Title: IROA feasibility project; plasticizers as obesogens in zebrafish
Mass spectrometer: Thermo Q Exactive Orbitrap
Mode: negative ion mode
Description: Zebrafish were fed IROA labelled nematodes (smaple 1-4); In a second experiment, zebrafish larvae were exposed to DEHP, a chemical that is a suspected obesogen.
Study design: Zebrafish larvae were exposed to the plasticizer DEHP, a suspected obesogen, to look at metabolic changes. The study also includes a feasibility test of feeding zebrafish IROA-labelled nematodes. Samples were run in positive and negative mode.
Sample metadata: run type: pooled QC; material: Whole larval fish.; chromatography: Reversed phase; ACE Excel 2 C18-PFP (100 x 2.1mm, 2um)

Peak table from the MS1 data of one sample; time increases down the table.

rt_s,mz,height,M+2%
562,199.097,9.3e4,11
563,204.067,3.0e5,-
563,215.128,1.5e5,-
563,239.129,6.8e4,-
563,282.992,1.2e5,-
563,200.092,1.1e5,-
563,248.960,1.1e5,-
564,310.930,6.6e4,-
564,180.973,1.8e5,-
564,541.266,1.2e5,6
564,286.117,8.3e4,-
564,303.181,1.3e5,-
565,175.959,8.3e4,-
565,167.035,2.9e5,-
565,287.151,2.0e5,-
565,201.113,1.0e5,-
565,183.103,9.7e4,-
565,92.007,7.7e4,-
566,215.092,1.6e5,-
566,244.042,1.4e5,-
566,375.007,9.2e4,-
566,399.146,2.4e5,6
566,303.006,9.4e4,36
566,381.023,8.8e4,-
566,79.956,7.1e4,-
566,217.108,8.0e4,-
567,228.994,8.1e4,-
567,182.989,4.0e5,-
567,217.017,2.1e5,3
567,219.028,1.5e5,-
567,451.139,1.1e5,-
567,413.201,7.4e4,8
568,257.139,1.9e5,-
568,271.154,7.1e4,-
568,89.024,1.3e5,-
568,146.961,1.2e5,-
568,164.927,1.6e5,32
568,243.077,8.3e4,-
568,259.119,7.6e4,-
569,214.144,3.0e5,-
569,387.185,2.0e5,-
569,495.225,1.6e5,7
569,242.943,2.5e5,-
569,158.979,9.6e4,-
569,104.954,6.9e4,-
569,343.213,8.1e4,-
570,407.209,6.8e4,-
570,607.238,6.7e4,-
570,259.155,4.0e5,2
570,227.093,1.3e5,-
571,223.007,2.6e5,5
571,385.170,1.7e5,-
571,343.086,9.0e4,-
571,257.103,8.3e4,-
571,231.160,6.6e4,-
571,229.017,2.8e5,5
571,217.017,2.6e5,4
572,160.040,6.6e4,-
572,311.112,1.1e5,-
572,229.107,7.2e4,-
572,541.266,1.3e5,6
573,211.098,1.8e5,-
573,195.066,8.5e4,-
573,288.619,5.0e5,-
573,303.076,2.3e5,-
573,309.092,1.5e5,-
573,271.028,6.8e4,-
573,112.989,6.7e4,-
573,121.030,1.4e5,-
573,164.957,6.4e4,-
574,245.139,8.1e4,-
574,229.017,2.2e5,4
575,215.039,7.9e4,-
575,283.119,2.1e5,-
575,317.124,2.0e5,-
575,199.097,3.0e5,-
575,163.040,2.8e5,-
575,146.939,9.7e4,-
576,190.928,1.2e5,-
576,198.114,1.1e5,-
576,525.272,2.3e5,-
576,262.620,1.8e5,-
576,226.018,1.2e5,-
576,526.248,8.4e4,-
576,185.118,7.3e4,-
577,403.163,3.7e5,3
578,185.082,2.4e5,-
578,102.956,1.8e5,-
578,311.112,7.2e4,-
578,259.119,6.7e4,-
578,171.103,3.7e5,-
578,223.007,2.2e5,4
578,539.247,9.9e4,7
578,129.976,6.8e4,-
578,194.046,1.7e5,-
579,273.134,7.9e4,-
579,271.154,1.1e5,-
580,327.651,6.4e4,-
580,473.143,6.8e4,-
580,443.084,7.1e4,-
581,381.115,3.8e5,-
581,581.257,2.1e5,-
581,97.065,1.7e5,-
581,293.049,7.8e4,-
581,303.099,5.0e5,-
581,289.145,9.0e4,-
581,371.085,6.5e4,-
581,245.536,2.7e5,-
581,71.049,1.5e5,-
581,291.145,1.2e5,-
581,95.049,7.2e4,-
581,345.065,6.4e4,-
581,375.097,4.4e5,-
581,244.738,2.4e5,-
581,575.236,1.6e5,-
581,343.117,1.3e5,-
581,315.132,1.0e5,-
581,781.399,7.6e4,-
581,383.152,6.5e4,-
582,267.085,8.3e4,-
582,304.100,7.5e4,-
582,199.097,3.8e5,-
582,305.095,1.7e5,-
582,167.130,1.6e5,-
582,237.113,1.5e5,-
582,376.102,7.6e4,-
582,215.039,1.8e5,-
582,227.089,1.6e5,-
582,411.185,1.5e5,-
582,89.024,1.3e5,-
582,464.302,9.2e4,-
582,427.230,6.8e4,-
582,246.122,6.5e4,-
582,187.097,5.0e5,-
582,229.016,8.9e4,-
582,228.160,7.0e4,-
583,385.169,2.9e5,-
583,299.025,6.9e4,-
583,330.115,1.1e5,-
583,92.007,9.9e4,-
583,189.114,8.3e4,-
583,211.098,1.8e5,-
583,356.116,1.2e5,-
583,357.102,9.0e4,-
583,229.145,6.6e4,-
583,257.139,1.4e5,-
584,259.155,8.8e4,-
584,273.170,2.4e5,-
584,243.033,8.6e4,-
584,193.090,2.5e5,5
584,141.092,1.4e5,-
584,153.075,4.9e5,-
584,413.201,1.2e5,-
584,330.192,6.5e4,-
585,129.976,7.2e4,-
585,248.960,1.0e5,-
585,481.245,2.3e5,5
586,243.124,3.5e5,-
586,369.173,3.5e5,5
586,528.265,3.5e5,8
586,217.017,9.0e4,-
586,183.103,6.4e4,-
587,309.101,2.7e5,-
587,245.540,1.2e5,-
587,281.009,9.6e4,-
587,289.145,7.6e4,-
587,279.613,5.4e5,-
587,281.116,5.0e5,28
587,513.270,3.7e5,6
587,125.097,3.6e5,-
587,375.097,3.2e5,-
587,187.097,2.9e5,-
587,303.099,2.9e5,32
587,427.180,1.4e5,6
587,345.181,1.2e5,-
587,581.257,7.6e4,-
587,244.745,7.2e4,-
587,443.083,7.1e4,-
587,133.065,6.4e4,-
587,381.115,2.7e5,-
587,491.288,9.0e4,-
587,273.134,1.3e5,-
588,252.044,3.2e5,4
588,481.189,1.0e5,-
589,255.123,2.7e5,-
589,161.024,8.5e4,-
589,185.118,8.7e4,-
589,317.196,1.6e5,-
590,514.285,3.4e5,9
590,185.082,2.0e5,-
590,259.119,1.8e5,-
590,343.071,1.7e5,-
590,349.088,1.0e5,-
590,462.175,1.7e5,4
590,402.212,1.1e5,-
590,249.089,8.5e4,36
590,206.082,6.5e4,-
591,289.106,1.8e5,-
591,177.128,3.4e5,-
591,179.071,1.7e5,-
